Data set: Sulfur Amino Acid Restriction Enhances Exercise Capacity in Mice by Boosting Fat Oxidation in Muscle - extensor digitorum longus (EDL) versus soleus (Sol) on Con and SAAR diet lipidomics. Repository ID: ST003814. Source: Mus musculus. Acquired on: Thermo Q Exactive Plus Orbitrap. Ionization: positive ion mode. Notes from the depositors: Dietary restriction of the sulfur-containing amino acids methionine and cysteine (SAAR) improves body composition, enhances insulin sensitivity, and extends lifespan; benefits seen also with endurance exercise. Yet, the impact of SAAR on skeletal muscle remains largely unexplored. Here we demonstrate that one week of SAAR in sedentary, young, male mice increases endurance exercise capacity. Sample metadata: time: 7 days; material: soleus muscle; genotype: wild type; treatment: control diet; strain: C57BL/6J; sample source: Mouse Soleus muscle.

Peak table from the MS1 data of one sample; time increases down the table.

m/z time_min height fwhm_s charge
311.257 15.09 8.5e4 6 -
796.575 15.12 5.7e5 10 1
870.597 15.12 5.4e5 10 1
834.374 15.12 1.9e5 10 -
840.586 15.12 1.5e5 7 -
841.553 15.12 9.3e4 6 -
846.597 15.12 8.7e4 6 -
640.534 15.12 7.5e4 18 -
724.524 15.14 5.8e5 10 1
739.703 15.14 3.5e5 38 -
632.526 15.14 3.2e5 11 1
587.464 15.14 1.6e5 10 -
844.749 15.14 1.3e5 39 -
873.421 15.14 1.2e5 8 -
746.507 15.14 1.1e5 10 -
770.605 15.16 1.9e5 18 -
764.760 15.16 1.9e5 44 -
732.661 15.16 1.7e5 41 -
764.558 15.16 1.7e5 11 -
832.713 15.16 1.5e5 35 -
664.587 15.16 1.2e5 10 -
812.759 15.16 1.1e5 48 -
365.302 15.16 9.6e4 41 -
858.765 15.16 9.5e4 31 -
388.253 15.16 7.7e4 46 -
400.181 15.16 7.6e4 7 -
599.941 15.16 7.5e4 17 -
448.349 15.16 7.4e4 14 -
547.345 15.19 4.1e5 10 1
650.571 15.19 2.8e5 10 1
754.564 15.19 1.6e5 6 -
787.659 15.19 1.4e5 18 -
807.633 15.19 1.4e5 10 -
636.555 15.19 1.3e5 17 -
842.603 15.19 1.2e5 6 -
662.571 15.19 1.2e5 7 -
659.479 15.19 1.2e5 7 -
289.292 15.19 1.1e5 55 -
554.392 15.19 9.8e4 49 -
798.764 15.19 8.4e4 13 -
284.330 15.19 7.5e4 43 -
471.213 15.19 6.5e4 7 -
868.556 15.21 9.6e4 6 -
884.613 15.24 2.8e5 10 -
761.654 15.24 2.4e5 10 1
816.717 15.24 2.3e5 42 1
895.575 15.24 2.3e5 8 1
782.696 15.24 1.6e5 42 -
826.571 15.24 1.4e5 10 -
576.465 15.24 1.3e5 41 -
445.367 15.24 1.3e5 11 -
686.556 15.24 9.4e4 14 -
493.408 15.24 6.8e4 13 -
780.755 15.26 4.2e5 41 1
767.677 15.26 3.4e5 42 1
436.341 15.26 3.2e5 51 -
874.760 15.26 1.7e5 38 1
830.734 15.26 1.4e5 41 1
742.535 15.26 1.1e5 6 -
755.702 15.26 1.1e5 8 -
772.522 15.26 1.1e5 7 -
715.645 15.26 1.1e5 21 -
733.664 15.26 9.5e4 25 -
710.713 15.26 7.8e4 31 -
764.523 15.26 7.3e4 17 -
845.752 15.26 6.8e4 21 -
790.702 15.28 4.6e5 38 1
464.373 15.28 4.6e5 39 -
776.714 15.28 4.5e5 44 1
772.621 15.28 3.4e5 13 1
756.696 15.28 2.7e5 44 1
754.576 15.28 2.6e5 6 1
756.634 15.28 2.2e5 10 1
656.524 15.28 1.8e5 11 -
682.561 15.28 1.0e5 20 -
888.775 15.28 8.9e4 21 -
726.708 15.28 8.8e4 30 -
805.748 15.28 7.8e4 8 -
560.394 15.28 7.4e4 15 -
585.240 15.28 7.1e4 21 -
745.700 15.31 3.7e5 39 -
846.728 15.31 3.6e5 38 1
760.692 15.31 3.6e5 38 -
781.692 15.31 3.4e5 39 -
760.718 15.31 2.6e5 41 1
593.942 15.31 1.2e5 52 -
719.620 15.31 8.5e4 24 -
279.231 15.31 8.1e4 11 -
540.446 15.31 8.1e4 18 -
458.347 15.31 7.9e4 45 -
327.201 15.31 6.6e4 14 -
860.744 15.33 3.2e5 37 -
758.569 15.33 2.3e5 24 1
834.729 15.33 1.9e5 35 1
851.635 15.33 1.7e5 11 -
311.257 15.33 1.2e5 6 -
675.676 15.33 9.8e4 31 -
399.357 15.33 6.9e4 10 -
860.613 15.35 4.0e5 10 1
820.522 15.35 3.7e5 11 1
